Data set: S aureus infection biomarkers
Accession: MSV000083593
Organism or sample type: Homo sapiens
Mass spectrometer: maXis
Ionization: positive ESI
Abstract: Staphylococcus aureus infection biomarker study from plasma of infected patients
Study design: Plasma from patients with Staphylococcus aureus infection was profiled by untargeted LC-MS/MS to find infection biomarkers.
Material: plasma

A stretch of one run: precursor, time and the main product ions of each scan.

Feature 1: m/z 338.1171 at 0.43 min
116.9892 8
143.9554 5
161.0175 6
162.0480 5
162.0695 5
174.0845 18
176.0632 15
177.0762 6
183.0155 4
188.0629 6
199.1331 4
203.0491 5
218.0759 100
219.0749 9
221.0167 17

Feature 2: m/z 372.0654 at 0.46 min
135.0008 8
160.9811 3
161.0031 3
176.0670 4
191.0415 5
191.0748 7
192.0041 4
192.0264 4
196.0338 100
197.0343 8
203.0554 8
210.0493 22
211.0481 4
218.0745 5
221.0027 22
252.0557 3
282.0744 4
372.0677 9

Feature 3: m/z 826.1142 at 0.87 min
146.0570 4
188.0695 43
189.0725 4
203.0518 4
204.0533 1
205.0935 12
206.0984 2
227.0741 1
477.9982 1
540.0073 2
622.0287 100
623.0310 16
624.0413 2
644.0104 4

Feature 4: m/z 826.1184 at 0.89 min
146.0572 6
159.0915 2
188.0704 46
189.0732 7
203.0498 8
205.0967 14
227.0760 3
240.0208 1
476.0045 1
540.0062 2
621.8813 1
622.0295 100
623.0369 16
624.0350 3
644.0063 4

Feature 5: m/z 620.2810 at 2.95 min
125.9905 3
245.9332 3
247.9350 3
248.9766 3
269.9362 3
287.9452 4
289.9437 6
290.9238 4
291.9438 4
292.9224 3
295.1633 4
309.9539 3
329.9559 3
331.9530 11
333.9505 4
351.9583 7
353.9576 4
373.9627 3
391.9755 3
393.9708 24
395.9654 3
413.9753 14
415.9709 14
416.9601 4
444.2497 10
455.9228 2
455.9892 17
457.9817 6
475.9933 14
477.9886 41
478.9830 4
540.0057 100
541.0040 9
558.0206 28
559.0214 3
620.2847 7

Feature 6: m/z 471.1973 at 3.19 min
110.0701 2
167.0905 2
189.0847 2
231.0825 2
236.0667 2
245.0705 2
317.1569 2
337.2071 2
435.2151 7
468.2342 2
471.1957 100

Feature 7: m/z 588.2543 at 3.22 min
97.0738 1
155.1168 3
249.1205 1
250.1299 4
251.1381 8
252.1392 1
263.1387 3
265.1535 23
266.1577 3
410.2044 2
412.2227 22
413.2272 7
414.1459 1
414.2379 100
415.2396 19

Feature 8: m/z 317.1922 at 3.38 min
136.0743 12
145.0144 24
146.0210 9
161.0712 8
163.0268 50
177.0265 9
181.0369 46
182.0642 9
189.0427 35
192.9778 8
207.0516 63
208.0546 10
213.1037 12
218.0996 9
225.0668 12
227.1134 8
233.0192 8
233.0667 66
250.1107 9
251.0801 68
271.1327 10
277.0961 45
279.0983 14
293.1493 10
294.1494 8
303.1106 9
315.1457 13
315.6605 18
317.1932 100

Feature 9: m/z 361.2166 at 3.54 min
152.0599 7
160.0525 7
181.0374 10
183.0412 7
189.0432 20
196.0850 10
207.0526 36
209.0531 7
212.0965 7
217.0684 6
219.1035 7
233.0658 29
251.0812 43
259.0518 6
259.0814 7
277.0950 25
337.1695 10
347.1337 9
359.1857 35
359.6826 10
361.2186 100

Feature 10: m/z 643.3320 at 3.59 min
239.0830 4
274.9756 4
377.1648 5
425.2073 4
426.0205 4
625.3233 5
643.3374 100

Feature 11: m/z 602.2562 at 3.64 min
97.0746 5
98.0740 2
134.0952 3
141.0167 4
159.0942 3
189.1413 3
231.1140 4
243.1343 5
244.1443 3
245.1568 4
249.1233 48
250.1288 23
251.1355 8
256.1090 3
258.1268 3
258.1594 12
259.1627 3
263.1391 5
264.1497 13
265.1541 14
272.1408 8
273.1454 3
277.1243 12
277.1540 6
298.1563 3
299.1615 3
302.1866 3
316.1629 9
317.1684 2
408.1909 7
408.2349 8
424.2259 4
426.1259 3
426.2043 100
427.2062 29
428.2179 5

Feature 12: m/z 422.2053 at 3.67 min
114.0892 2
131.0748 1
139.0868 3
140.0917 4
158.0945 2
185.0715 2
186.0756 6
187.0853 2
194.0925 2
199.0835 4
200.0947 12
201.0997 4
210.1032 1
211.1256 2
213.1027 3
214.1083 18
215.1146 5
226.1312 2
227.1060 3
228.1219 2
232.0848 8
238.1280 3
240.1109 15
241.1200 3
242.1304 6
254.1261 7
255.1362 27
256.1418 6
257.1449 3
282.1611 6
283.1620 2
284.1368 4
298.1532 10
299.1593 5
302.0223 3
422.2071 100

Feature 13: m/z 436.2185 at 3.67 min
163.0335 6
189.0453 9
207.0528 15
209.0338 4
213.1010 35
217.0678 6
228.9755 5
233.0660 23
249.0884 6
251.0835 19
260.1708 6
277.0971 10
282.1577 5
303.1136 5
321.1216 5
321.2763 5
434.2053 6
436.2211 100

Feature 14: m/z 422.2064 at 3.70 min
107.0423 2
122.0365 2
132.0789 2
139.0862 6
140.0967 5
172.0804 2
186.0777 9
187.0821 3
194.0928 4
199.0869 7
200.0944 23
201.0987 2
213.1057 4
214.1100 18
215.1136 6
226.1303 2
227.1083 3
228.1221 3
232.0826 7
238.1356 2
239.1116 2
240.1124 19
241.1209 5
242.1291 8
254.1295 7
255.1349 28
256.1444 8
257.1227 2
257.1483 2
282.1593 9
283.1650 2
284.1370 8
298.1528 6
299.1701 5
302.0170 2
422.2062 100

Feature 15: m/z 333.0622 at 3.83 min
144.0784 3
169.0868 4
170.0967 5
171.1011 3
184.1110 3
185.1058 5
187.0929 3
197.0719 4
198.0793 9
199.0771 4
199.1212 3
201.0984 3
209.1081 4
210.0860 5
212.0968 14
213.0656 3
213.1015 38
214.0713 4
215.0747 3
224.0744 3
225.0660 6
226.0719 50
227.0754 10
227.1169 18
228.0935 4
229.0944 14
239.0855 3
240.0882 29
241.0957 100
242.0982 18
247.0812 5
255.1117 22
256.1162 8
283.1068 18
284.1100 5
333.0600 7

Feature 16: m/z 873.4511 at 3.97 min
203.0557 2
263.1194 2
448.2219 100
449.2189 31
450.1669 2
450.2346 28
451.2312 7
613.0843 2
644.0096 2
689.1572 2

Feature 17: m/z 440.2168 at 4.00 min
127.0895 6
132.0831 6
137.0603 6
147.0404 6
151.0751 16
163.0746 28
171.0931 6
215.1268 6
224.1266 7
226.1323 6
242.1253 15
243.1352 66
244.1207 8
245.1314 13
252.1209 79
253.1308 8
256.1441 100
257.1476 36
258.1112 9
258.1639 13
260.1738 7
265.1528 13
272.1680 6
277.1568 9
279.1338 14
293.1458 6
298.1562 15
300.1678 12
301.1797 7
303.0821 6
303.1242 20
304.1223 7
315.1562 6
425.2288 6
438.2038 47
440.2184 59

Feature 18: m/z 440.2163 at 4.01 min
123.0406 4
137.0562 4
139.0853 8
141.1009 5
144.0749 4
151.0770 15
155.0811 6
163.0739 21
165.0580 4
179.0709 10
198.0639 4
215.1172 7
217.1333 7
228.1480 8
242.1260 17
243.1372 80
244.1210 21
245.1284 10
252.1219 63
253.1210 7
256.1435 100
257.1471 23
258.1253 6
258.1568 6
263.1393 5
265.1503 9
279.1314 13
293.1514 11
300.1731 8
301.1760 5
303.1197 7
337.2011 5
339.2219 5
424.2204 12
438.1988 9
440.2178 56

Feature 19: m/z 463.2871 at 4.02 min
189.0493 6
203.0698 20
217.0721 8
264.1071 5
280.1375 18
288.1562 8
297.1284 4
315.1173 5
461.2717 6
463.2847 100

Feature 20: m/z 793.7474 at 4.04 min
84.0431 7
101.0669 7
141.1043 8
169.0942 8
169.1327 9
183.1467 37
185.0569 13
185.0909 10
197.1287 12
203.0656 11
211.1435 21
213.0853 100
214.0875 12
228.1674 10
230.1141 13
231.0569 8
242.1470 7
256.1303 13
282.1838 6
284.0905 8
284.1221 54
298.1705 11
302.1351 7
310.1015 12
312.1190 6
328.1091 10
339.1981 39
399.1479 8
425.1317 7
443.1400 18
502.2911 7
514.1799 36
515.1845 9
763.9250 26
764.4217 19
764.9206 14

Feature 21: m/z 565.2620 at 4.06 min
89.0578 8
131.1026 7
133.0816 8
140.0685 21
199.0230 28
214.1540 8
389.2281 100
390.1586 8
390.2302 16
565.2634 64

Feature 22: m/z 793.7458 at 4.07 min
169.1329 14
183.1468 28
185.0549 10
185.0921 9
197.1269 19
203.0685 14
211.1428 27
213.0864 100
214.0896 12
225.1203 5
228.1692 10
230.1144 10
231.0606 13
242.1513 5
256.1425 5
280.1667 8
282.1121 5
282.1841 6
284.1212 46
285.1269 6
298.1782 10
308.1633 6
311.2079 7
321.1917 6
328.1066 8
339.2019 35
340.2040 7
399.1504 9
425.1380 5
443.1400 12
496.1671 5
514.1802 22
515.1799 5
763.9215 16
764.4101 9
764.9273 6

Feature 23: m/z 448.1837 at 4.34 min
129.0743 2
261.0698 1
296.1346 100
297.0951 2
297.1377 15
325.0759 2
353.2154 1
448.1874 3

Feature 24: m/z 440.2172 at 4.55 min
97.0740 31
98.0807 6
105.0679 4
111.0897 8
113.0691 25
122.0381 7
123.0895 4
132.0819 10
135.0818 3
137.0584 3
139.0876 9
140.0947 4
148.0739 9
154.1103 6
163.0721 18
215.1160 3
231.1124 8
247.1077 3
248.1212 2
256.1122 4
263.0745 3
263.1389 100
264.1457 48
265.1521 13
272.1399 28
273.1451 4
274.1498 7
275.0738 2
279.1389 3
291.1298 7
298.1577 8
316.1640 26
317.1698 5
319.1226 6
339.2230 3
440.2201 18

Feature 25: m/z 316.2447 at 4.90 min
84.0784 2
84.8895 1
85.0282 100
87.0321 1
95.0833 3
129.0772 5
144.0998 31
145.0947 2
155.1395 5
156.1479 1
162.1131 2
173.0883 1
173.1431 1
173.1576 2
195.1315 2
257.1722 12
258.1732 4
277.1469 1
316.2475 22

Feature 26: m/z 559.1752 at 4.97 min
185.0498 4
185.0954 51
186.0995 17
259.0324 7
259.0620 10
260.0324 5
269.0492 19
274.0167 10
275.0551 5
277.0338 6
277.0702 6
278.0167 6
278.0440 12
287.0569 11
288.0538 5
289.0257 5
292.0548 5
293.0242 4
295.0426 4
305.0724 12
307.0505 7
323.0132 5
323.0787 100
324.0880 14
331.1902 5
341.0913 13
347.0940 7
365.0999 12
366.1039 6
464.2843 14
473.1774 4
499.1424 26
500.1394 8
517.1526 51
518.1608 17
519.1601 5

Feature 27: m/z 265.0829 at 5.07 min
152.0627 34
153.0669 4
154.0657 2
165.0273 2
165.0691 31
166.0761 17
167.0856 100
168.0894 10
169.0906 2

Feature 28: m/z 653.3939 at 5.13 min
95.0105 1
126.0921 3
134.0961 5
147.0430 3
168.1044 2
176.1057 9
194.1181 5
218.1219 4
219.1202 2
233.0037 1
233.0806 2
236.1281 100
237.1317 17
238.1270 2
317.1785 1
319.1931 1
361.1682 1
361.2134 15
362.2139 4
413.0220 1
470.2590 2
471.2767 1
595.3426 2
636.3914 1
651.4045 2

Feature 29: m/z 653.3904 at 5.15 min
126.0912 2
134.0987 3
144.0640 1
168.1007 3
176.1032 3
194.1163 5
195.1160 1
218.0864 1
218.1154 3
236.1269 100
237.1322 16
238.1295 2
301.1875 1
361.2126 12
362.2149 2
470.2613 2
471.2587 1
651.3996 1

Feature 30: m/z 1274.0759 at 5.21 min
86.0938 9
120.0794 11
129.1004 28
136.0759 17
159.0895 18
195.0785 9
198.1204 12
226.1159 35
230.1147 86
231.1144 13
240.1357 12
242.1836 17
247.1376 12
334.1280 13
337.1471 14
354.1768 21
355.1272 14
358.1712 100
359.1732 21
373.1344 13
462.2140 49
469.2006 15
484.1588 12
575.3021 38
583.2758 15
598.2423 11
674.3664 10
711.3410 12
729.2880 15
761.3998 26
762.3917 10
826.3607 9
874.4712 25
875.4762 11
955.4070 12
1216.6602 10
